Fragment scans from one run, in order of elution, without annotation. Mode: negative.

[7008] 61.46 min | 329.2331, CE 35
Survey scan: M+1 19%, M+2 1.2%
mz:171.039, h:60
mz:211.097, h:45
mz:212.121, h:27
mz:229.120, h:100
mz:230.132, h:58
mz:293.276, h:35
mz:294.325, h:33
mz:311.143, h:79
mz:312.233, h:54
mz:313.311, h:30

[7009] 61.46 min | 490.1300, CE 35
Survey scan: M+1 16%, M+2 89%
mz:443.502, h:2
mz:446.157, h:5
mz:452.315, h:2
mz:454.239, h:100
mz:455.237, h:4

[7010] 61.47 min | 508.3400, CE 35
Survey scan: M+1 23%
mz:224.138, h:19
mz:242.064, h:7
mz:420.326, h:4
mz:441.267, h:5
mz:462.209, h:6
mz:472.314, h:34
mz:476.275, h:6
mz:478.268, h:37
mz:490.281, h:100
mz:491.165, h:5

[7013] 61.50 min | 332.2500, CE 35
mz:157.134, h:3
mz:171.096, h:8
mz:172.129, h:3
mz:268.218, h:3
mz:295.337, h:4
mz:296.326, h:16
mz:311.304, h:6
mz:312.268, h:10
mz:313.282, h:52
mz:314.327, h:100

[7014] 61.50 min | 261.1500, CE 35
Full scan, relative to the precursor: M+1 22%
mz:243.138, h:100
mz:245.245, h:2

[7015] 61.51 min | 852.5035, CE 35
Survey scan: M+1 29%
mz:508.545, h:5
mz:520.169, h:3
mz:713.854, h:5
mz:764.887, h:4
mz:767.937, h:5
mz:788.320, h:3
mz:793.534, h:100
mz:805.818, h:3
mz:807.392, h:3
mz:815.648, h:4

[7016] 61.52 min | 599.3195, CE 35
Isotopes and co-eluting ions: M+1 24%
mz:241.117, h:77
mz:284.345, h:46
mz:315.105, h:100
mz:356.321, h:26
mz:419.273, h:99
mz:420.226, h:34
mz:422.381, h:18
mz:553.794, h:15
mz:555.213, h:18
mz:564.017, h:28

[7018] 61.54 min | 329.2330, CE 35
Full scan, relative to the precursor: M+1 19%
mz:171.093, h:57
mz:172.081, h:21
mz:211.148, h:51
mz:212.125, h:32
mz:229.151, h:100
mz:230.172, h:47
mz:293.358, h:35
mz:294.256, h:42
mz:311.312, h:70
mz:312.306, h:61

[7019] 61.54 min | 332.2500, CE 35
mz:127.080, h:3
mz:155.087, h:3
mz:157.117, h:5
mz:170.989, h:8
mz:172.206, h:3
mz:295.291, h:10
mz:310.257, h:2
mz:313.243, h:97
mz:314.299, h:100
mz:327.336, h:4

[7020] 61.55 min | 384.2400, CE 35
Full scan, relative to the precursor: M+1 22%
mz:247.254, h:10
mz:304.271, h:5
mz:309.237, h:100
mz:310.227, h:2
mz:322.300, h:10
mz:340.396, h:18
mz:347.955, h:7
mz:366.263, h:51
mz:369.133, h:5
mz:370.206, h:8

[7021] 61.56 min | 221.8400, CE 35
mz:100.913, h:34
mz:131.068, h:94
mz:162.932, h:93
mz:175.991, h:30
mz:177.209, h:100
mz:178.131, h:66
mz:180.099, h:41
mz:183.970, h:28
mz:204.926, h:56
mz:206.235, h:56

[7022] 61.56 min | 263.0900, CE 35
mz:201.135, h:9
mz:203.069, h:31
mz:219.070, h:23
mz:220.985, h:5
mz:224.900, h:15
mz:226.881, h:6
mz:235.227, h:6
mz:244.114, h:73
mz:245.165, h:100
mz:247.196, h:8

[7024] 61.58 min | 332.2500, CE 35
mz:154.844, h:3
mz:171.061, h:10
mz:172.134, h:4
mz:268.158, h:3
mz:295.311, h:11
mz:296.266, h:11
mz:311.299, h:6
mz:313.307, h:54
mz:314.286, h:100
mz:327.216, h:3

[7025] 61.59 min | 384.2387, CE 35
mz:247.209, h:14
mz:291.213, h:10
mz:309.240, h:100
mz:322.216, h:4
mz:340.315, h:15
mz:341.283, h:3
mz:348.205, h:9
mz:366.290, h:52
mz:367.246, h:3
mz:370.121, h:7

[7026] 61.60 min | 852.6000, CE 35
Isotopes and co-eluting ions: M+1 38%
mz:329.296, h:36
mz:508.523, h:15
mz:525.456, h:5
mz:669.772, h:7
mz:701.718, h:7
mz:789.903, h:4
mz:793.604, h:100
mz:805.999, h:3
mz:807.301, h:8
mz:817.149, h:6

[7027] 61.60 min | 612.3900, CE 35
mz:267.121, h:7
mz:508.409, h:100
mz:520.858, h:4
mz:549.315, h:8
mz:552.206, h:16
mz:566.247, h:5
mz:567.712, h:10
mz:568.488, h:6
mz:576.120, h:15
mz:594.257, h:12

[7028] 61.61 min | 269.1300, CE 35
mz:148.133, h:7
mz:215.102, h:10
mz:225.201, h:9
mz:226.202, h:11
mz:239.083, h:22
mz:241.230, h:38
mz:242.096, h:100
mz:251.211, h:40
mz:253.173, h:7
mz:254.124, h:75

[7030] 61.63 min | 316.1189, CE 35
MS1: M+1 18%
mz:173.058, h:6
mz:187.020, h:41
mz:188.091, h:14
mz:216.107, h:100
mz:271.141, h:6
mz:272.201, h:25
mz:286.187, h:57
mz:297.335, h:14
mz:300.062, h:6
mz:301.244, h:6

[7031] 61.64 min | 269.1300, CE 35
mz:121.953, h:7
mz:200.053, h:4
mz:215.183, h:5
mz:225.047, h:9
mz:226.236, h:6
mz:239.161, h:19
mz:241.253, h:18
mz:242.218, h:100
mz:251.192, h:25
mz:254.182, h:48

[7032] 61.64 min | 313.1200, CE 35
mz:269.208, h:100
mz:277.108, h:2
mz:285.061, h:7
mz:295.180, h:5
mz:298.141, h:4

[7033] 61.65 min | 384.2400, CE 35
mz:247.291, h:10
mz:291.240, h:7
mz:309.286, h:100
mz:322.343, h:8
mz:338.185, h:3
mz:348.091, h:16
mz:366.362, h:58
mz:367.361, h:4
mz:370.248, h:7
mz:379.268, h:3

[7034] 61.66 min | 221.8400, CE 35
mz:177.157, h:14
mz:177.885, h:6
mz:182.890, h:2
mz:183.961, h:3
mz:191.060, h:3
mz:202.993, h:10
mz:203.846, h:100
mz:205.004, h:6
mz:206.151, h:6
mz:207.024, h:9

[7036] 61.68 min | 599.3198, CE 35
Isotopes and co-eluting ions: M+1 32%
mz:222.991, h:8
mz:241.081, h:65
mz:315.087, h:100
mz:342.667, h:9
mz:419.451, h:98
mz:514.358, h:12
mz:553.000, h:13
mz:553.825, h:8
mz:555.069, h:10
mz:562.975, h:19

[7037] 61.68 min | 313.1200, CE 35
mz:269.134, h:100
mz:285.230, h:5
mz:298.137, h:3

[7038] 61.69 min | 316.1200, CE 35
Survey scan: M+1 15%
mz:171.023, h:7
mz:187.075, h:43
mz:188.052, h:9
mz:216.153, h:100
mz:271.122, h:6
mz:272.309, h:14
mz:286.183, h:46
mz:297.199, h:5
mz:298.315, h:7
mz:301.197, h:5

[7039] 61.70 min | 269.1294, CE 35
mz:121.938, h:11
mz:200.148, h:6
mz:215.201, h:10
mz:225.110, h:7
mz:226.191, h:9
mz:239.169, h:24
mz:241.123, h:30
mz:242.116, h:100
mz:251.150, h:15
mz:254.100, h:53

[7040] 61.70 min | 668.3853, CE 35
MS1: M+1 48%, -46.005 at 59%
mz:306.242, h:10
mz:314.272, h:7
mz:518.520, h:4
mz:600.430, h:8
mz:608.321, h:8
mz:622.470, h:100
mz:624.178, h:9
mz:632.345, h:10
mz:636.495, h:5
mz:650.479, h:6

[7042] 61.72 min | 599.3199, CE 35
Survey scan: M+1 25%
mz:222.961, h:34
mz:240.984, h:96
mz:315.133, h:100
mz:333.154, h:15
mz:419.247, h:97
mz:467.673, h:19
mz:508.537, h:17
mz:553.765, h:26
mz:555.337, h:55
mz:581.268, h:41

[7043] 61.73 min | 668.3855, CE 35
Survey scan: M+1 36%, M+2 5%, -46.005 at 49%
mz:445.481, h:5
mz:455.396, h:5
mz:457.329, h:5
mz:542.539, h:5
mz:583.086, h:5
mz:587.236, h:9
mz:608.479, h:6
mz:610.894, h:7
mz:622.417, h:100
mz:650.326, h:15

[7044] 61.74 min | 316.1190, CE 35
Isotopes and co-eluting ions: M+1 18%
mz:142.941, h:6
mz:158.933, h:4
mz:170.931, h:5
mz:187.032, h:42
mz:188.091, h:11
mz:216.060, h:100
mz:286.152, h:57
mz:297.253, h:8
mz:298.251, h:8
mz:301.167, h:4

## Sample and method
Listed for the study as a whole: food metagenome, blank sample
Acquired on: LTQ-FT (Thermo Fisher Scientific)
Sample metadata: organism: food metagenome; food: Pork sausage Vienna
Project: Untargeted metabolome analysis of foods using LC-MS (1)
